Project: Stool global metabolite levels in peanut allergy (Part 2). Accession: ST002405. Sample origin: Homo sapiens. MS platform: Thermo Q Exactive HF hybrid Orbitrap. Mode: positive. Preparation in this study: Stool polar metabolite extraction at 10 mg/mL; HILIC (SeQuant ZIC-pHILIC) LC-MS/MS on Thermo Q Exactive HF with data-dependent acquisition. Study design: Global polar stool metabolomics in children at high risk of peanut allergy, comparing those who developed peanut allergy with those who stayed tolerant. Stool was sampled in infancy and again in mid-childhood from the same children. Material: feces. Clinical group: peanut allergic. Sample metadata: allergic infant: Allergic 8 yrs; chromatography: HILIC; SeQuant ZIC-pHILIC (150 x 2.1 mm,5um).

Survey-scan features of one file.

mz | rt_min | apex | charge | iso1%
237.1848 | 3.61 | 1.6e5 | - | -
276.1802 | 3.61 | 1.6e5 | - | -
316.1389 | 3.61 | 1.6e5 | - | -
209.1538 | 3.61 | 1.5e5 | - | -
524.2772 | 3.61 | 1.4e5 | - | -
354.2855 | 3.61 | 1.3e5 | - | -
348.1545 | 3.61 | 1.2e5 | - | -
360.1848 | 3.61 | 1.2e5 | - | -
183.1019 | 3.61 | 1.2e5 | - | -
209.1385 | 3.61 | 1.1e5 | - | -
168.1022 | 3.61 | 1.1e5 | - | -
183.0847 | 3.61 | 1.0e5 | - | -
245.1383 | 3.61 | 1.0e5 | - | -
317.1495 | 3.61 | 9.8e4 | - | -
215.1392 | 3.64 | 4.0e5 | - | -
484.3009 | 3.64 | 4.0e5 | - | -
166.0866 | 3.64 | 2.7e5 | - | -
470.2685 | 3.64 | 2.7e5 | - | -
472.2788 | 3.64 | 2.3e5 | - | -
287.1966 | 3.64 | 1.8e5 | - | -
139.0182 | 3.64 | 1.7e5 | - | -
259.1650 | 3.64 | 1.4e5 | - | -
279.1335 | 3.64 | 1.4e5 | - | -
249.1266 | 3.64 | 1.3e5 | - | -
280.1172 | 3.64 | 1.2e5 | - | -
281.1745 | 3.64 | 1.1e5 | - | -
237.1483 | 3.64 | 1.1e5 | - | -
260.1496 | 3.64 | 1.1e5 | - | -
391.2846 | 3.64 | 1.0e5 | - | -
130.0866 | 3.64 | 9.8e4 | - | -
226.1649 | 3.64 | 9.4e4 | - | -
218.1388 | 3.66 | 5.0e5 | - | -
192.1597 | 3.66 | 3.8e5 | - | -
323.1599 | 3.66 | 2.3e5 | - | -
258.1483 | 3.66 | 1.7e5 | - | -
184.1447 | 3.66 | 1.2e5 | - | -
259.0973 | 3.66 | 1.1e5 | - | -
224.0916 | 3.66 | 9.5e4 | - | -
256.1178 | 3.69 | 5.6e5 | - | -
152.0709 | 3.69 | 4.5e5 | - | -
